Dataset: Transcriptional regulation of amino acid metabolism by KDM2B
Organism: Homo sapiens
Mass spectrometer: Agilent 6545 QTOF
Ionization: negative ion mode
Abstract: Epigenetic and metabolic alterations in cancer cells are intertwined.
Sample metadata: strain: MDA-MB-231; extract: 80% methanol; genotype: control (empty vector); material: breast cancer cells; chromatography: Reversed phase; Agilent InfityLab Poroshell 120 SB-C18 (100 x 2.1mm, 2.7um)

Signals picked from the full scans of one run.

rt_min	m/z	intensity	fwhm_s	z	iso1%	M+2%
0.70	105.0178	1.6e6	55	-	-	-
0.97	164.9263	3.8e5	4	-	-	-
0.99	174.9552	4.3e6	6	-	-	-
0.99	148.9488	1.4e6	4	1	11	47
1.00	158.9776	2.4e7	4	1	11	15
1.00	272.9594	9.3e6	4	1	27	27
1.00	130.9825	2.3e6	4	1	13	13
1.00	288.9371	2.3e6	4	1	14	15
1.00	386.9395	2.3e6	3	1	40	38
1.00	188.9884	1.5e6	4	-	-	-
1.00	402.9177	1.1e6	3	1	29	25
1.00	262.9304	7.3e5	4	1	25	53
1.00	218.9994	6.8e5	4	-	-	-
1.00	170.8322	4.3e5	4	-	-	-
1.00	500.9173	4.1e5	6	-	-	-
1.03	408.9334	2.0e6	2	1	30	-
1.03	340.9464	1.7e6	3	1	28	25
1.03	476.9221	1.0e6	3	1	33	30
1.03	242.9432	8.2e5	3	-	-	-
1.03	356.9242	6.0e5	3	-	-	-
1.03	522.9152	4.7e5	4	-	-	-
1.03	454.9277	3.7e5	5	-	-	-
1.04	226.9653	6.5e6	3	1	13	14
1.04	294.9536	5.4e6	3	1	13	13
1.04	544.9093	7.5e5	3	1	38	-
1.04	612.8968	7.4e5	2	1	30	34
1.04	173.0060	5.9e5	3	-	-	-
1.04	680.8830	5.3e5	3	1	47	-
1.04	310.9313	5.1e5	3	-	-	-
1.04	748.8725	3.8e5	3	1	44	-
1.05	362.9409	6.8e6	3	1	17	12
1.05	430.9288	2.9e6	3	1	17	12
1.05	498.9167	2.2e6	3	1	19	-
1.05	142.9951	2.0e6	3	-	-	-
1.05	566.9024	1.8e6	3	1	25	-
1.05	634.8904	1.5e6	3	1	25	16
1.05	702.8795	1.2e6	3	1	29	16
1.05	770.8677	9.0e5	3	1	36	19
1.05	278.9712	8.7e5	3	-	-	-
1.05	378.9176	6.1e5	3	-	-	-
1.05	514.8916	6.1e5	3	-	-	-
1.05	582.8804	5.4e5	3	-	-	-
1.05	446.9043	4.6e5	3	-	-	-
1.05	210.9827	4.6e5	3	-	-	-
1.05	650.8672	4.5e5	3	1	29	-
1.06	346.9585	6.3e5	3	-	-	-
1.06	838.8529	5.9e5	3	-	-	-
1.06	679.8810	5.8e5	3	-	-	-
1.06	414.9461	5.5e5	3	-	-	-
1.06	713.8771	5.2e5	3	-	-	-
1.06	645.8882	4.8e5	3	-	-	-
1.06	482.9329	4.6e5	3	-	-	-
1.06	747.8708	4.4e5	3	2	52	-
1.06	781.8650	4.2e5	3	2	59	-
1.06	550.9216	3.9e5	3	-	-	-
1.06	815.8595	3.8e5	3	1	66	22
1.07	248.9609	2.0e7	4	1	4	2
1.07	316.9479	1.7e7	3	1	6	-
1.07	384.9365	1.3e7	3	1	7	-
1.07	452.9234	1.2e7	3	1	7	-
1.07	180.9721	9.7e6	4	1	3	1
1.07	520.9114	8.8e6	3	1	9	-
1.07	588.8998	8.0e6	3	1	11	-
1.07	656.8862	6.0e6	3	1	11	4
1.07	724.8755	4.4e6	3	1	12	4
1.07	792.8614	3.1e6	3	1	13	5
1.07	468.8967	1.8e6	3	-	-	-
1.07	536.8853	1.8e6	3	1	9	-
1.07	860.8464	1.7e6	3	1	15	7
1.07	400.9095	1.7e6	3	-	-	-
1.07	332.9222	1.5e6	3	-	-	-
1.07	604.8733	1.5e6	3	-	-	-
1.07	690.8792	1.4e6	2	1	9	-
1.07	428.9585	1.4e6	3	-	-	-
1.07	672.8610	1.4e6	3	-	-	-
1.07	740.8463	1.3e6	3	1	17	21
1.07	264.9344	1.1e6	4	-	-	-
1.07	758.8661	1.1e6	2	1	13	-
1.07	622.8937	1.0e6	2	1	12	-
1.07	808.8354	9.8e5	3	-	-	-
1.07	928.8352	8.7e5	2	1	21	-
1.07	698.8667	7.4e5	2	1	16	-
1.07	876.8222	6.4e5	2	-	-	-
1.07	902.8275	5.1e5	2	1	25	26
1.07	996.8224	4.9e5	2	-	-	-
1.08	112.9843	4.7e7	4	1	2	1
1.08	338.9887	8.9e6	3	1	7	-
1.08	360.9716	2.3e6	3	-	-	-
1.08	266.9056	2.2e6	2	-	-	-
1.08	128.9584	5.1e5	4	-	-	-
1.10	176.9353	1.3e7	3	-	-	-
1.10	198.9174	2.1e6	3	-	-	-
1.11	164.9561	2.3e7	3	-	-	-
1.11	216.9279	1.4e7	3	-	-	-
1.11	232.9447	8.3e6	2	-	-	-
1.11	142.9741	4.4e6	2	-	-	-
1.11	306.9197	9.9e5	2	-	-	-
1.11	246.8948	8.7e5	2	-	-	-
1.12	222.9152	4.8e6	3	-	-	-
1.12	234.8685	2.1e6	7	-	-	-
1.12	236.8656	1.5e6	7	-	-	-
1.12	170.9434	7.9e5	3	-	-	-
1.12	360.8154	5.2e5	2	-	-	-
1.13	340.8298	9.1e5	6	-	-	-
1.14	484.6725	3.7e5	5	-	-	-
1.16	102.9554	1.3e7	5	-	-	-
1.16	278.8299	6.7e6	3	-	-	-
1.16	276.8323	4.7e6	3	-	-	-
1.16	104.9525	4.4e6	5	-	-	-
1.16	220.8708	4.3e6	4	-	-	-
1.16	218.8734	4.3e6	4	-	-	-
1.16	336.7885	3.4e6	4	-	-	-
1.16	280.8267	3.1e6	3	-	-	-
1.16	160.9144	2.7e6	4	-	-	-
1.16	108.9005	2.6e6	5	-	-	-
1.16	338.7859	2.2e6	3	-	-	-
1.16	394.7474	2.2e6	3	-	-	-
1.16	334.7916	2.1e6	3	-	-	-
1.16	452.7061	1.9e6	3	-	-	-
1.16	162.9115	1.8e6	4	-	-	-
1.16	110.8976	1.7e6	5	-	-	-
1.16	396.7449	1.6e6	3	-	-	-
1.16	454.7025	1.5e6	3	-	-	-
1.16	510.6653	1.2e6	3	-	-	-
1.16	570.6212	1.1e6	3	-	-	-
1.16	512.6628	1.1e6	3	-	-	-
1.16	450.7101	9.7e5	3	-	-	-
1.16	586.6156	6.7e5	4	-	-	-
1.16	168.8565	6.6e5	3	-	-	-
1.16	350.7860	6.4e5	5	-	-	-
1.16	514.6610	6.3e5	2	-	-	-
1.16	486.6669	5.6e5	4	-	-	-
1.16	628.5802	5.6e5	3	-	-	-
1.16	584.6198	5.4e5	4	1	23	-
1.16	166.8596	5.1e5	5	-	-	-
1.16	543.6266	4.5e5	4	-	-	-
1.16	296.8012	4.2e5	3	-	-	-
1.16	630.5793	3.9e5	3	-	-	-
1.16	642.5784	3.9e5	4	-	-	-
1.18	92.9266	1.0e8	5	-	-	-
1.18	94.9236	7.1e7	5	-	-	-
1.18	268.8015	1.8e7	4	-	-	-
1.18	150.8856	1.4e7	5	-	-	-
1.18	152.8825	1.3e7	5	-	-	-
1.18	270.7982	1.1e7	3	-	-	-
1.18	266.8042	1.1e7	4	-	-	-
1.18	210.8418	1.0e7	5	-	-	-
1.18	208.8444	7.0e6	5	-	-	-
1.18	326.7602	5.8e6	4	-	-	-
1.18	328.7570	4.8e6	3	-	-	-
1.18	384.7181	3.6e6	4	-	-	-
1.18	386.7156	3.5e6	3	-	-	-
1.18	324.7625	3.3e6	4	-	-	-
1.18	502.6340	2.9e6	4	-	-	-
1.18	442.6777	2.8e6	4	-	-	-
1.18	560.5922	2.7e6	3	1	10	84
1.18	444.6744	2.7e6	4	-	-	-
1.18	284.7747	2.3e6	4	-	-	-
1.18	500.6359	2.0e6	4	-	-	-
1.18	286.7725	1.6e6	3	-	-	-
1.18	382.7218	1.5e6	4	-	-	-
1.18	282.7779	1.3e6	4	-	-	-
1.18	392.7514	1.2e6	3	-	-	-
1.18	342.7341	1.1e6	4	-	-	-
1.18	576.5655	1.1e6	3	-	-	-
1.18	440.6792	1.0e6	4	-	-	-
1.18	578.5632	9.9e5	3	-	-	-
1.18	460.6482	9.9e5	3	-	-	-
1.18	618.5514	9.8e5	3	-	-	-
1.18	226.8161	9.7e5	4	-	-	-
1.18	352.7838	9.5e5	7	-	-	-
1.18	794.4251	9.4e5	3	-	-	-
1.18	344.7303	9.1e5	3	-	-	-
1.18	620.5478	9.0e5	3	-	-	-
1.18	400.6926	8.9e5	4	-	-	-
1.18	568.6247	8.4e5	3	-	-	-
1.18	402.6895	8.4e5	3	-	-	-
1.18	518.6075	8.3e5	3	-	-	-
1.18	528.6565	8.2e5	5	-	-	-
1.18	458.6520	8.2e5	4	-	-	-
1.18	526.6591	8.1e5	5	-	-	-
1.18	468.7014	8.1e5	5	-	-	-
1.18	224.8189	7.8e5	4	-	-	-
1.18	412.7391	7.6e5	5	-	-	-
1.18	508.6699	7.4e5	3	-	-	-
1.18	516.6113	7.3e5	3	-	-	-
1.18	408.7452	7.3e5	5	-	-	-
1.18	792.4277	7.2e5	3	-	-	-
1.18	498.6391	7.1e5	4	-	-	-
1.18	574.5686	7.0e5	3	-	-	-
1.18	796.4198	6.9e5	3	-	-	-
1.18	397.7306	6.8e5	5	-	-	-
1.18	520.6044	6.6e5	3	-	-	-
1.18	544.6274	5.5e5	5	-	-	-
1.18	626.5835	5.3e5	3	-	-	-
1.18	566.6286	5.2e5	3	-	-	-
1.18	399.7277	5.0e5	4	-	-	-
1.18	678.5054	5.0e5	3	-	-	-
1.18	676.5076	4.9e5	3	-	-	-
1.18	810.3998	4.7e5	3	-	-	-
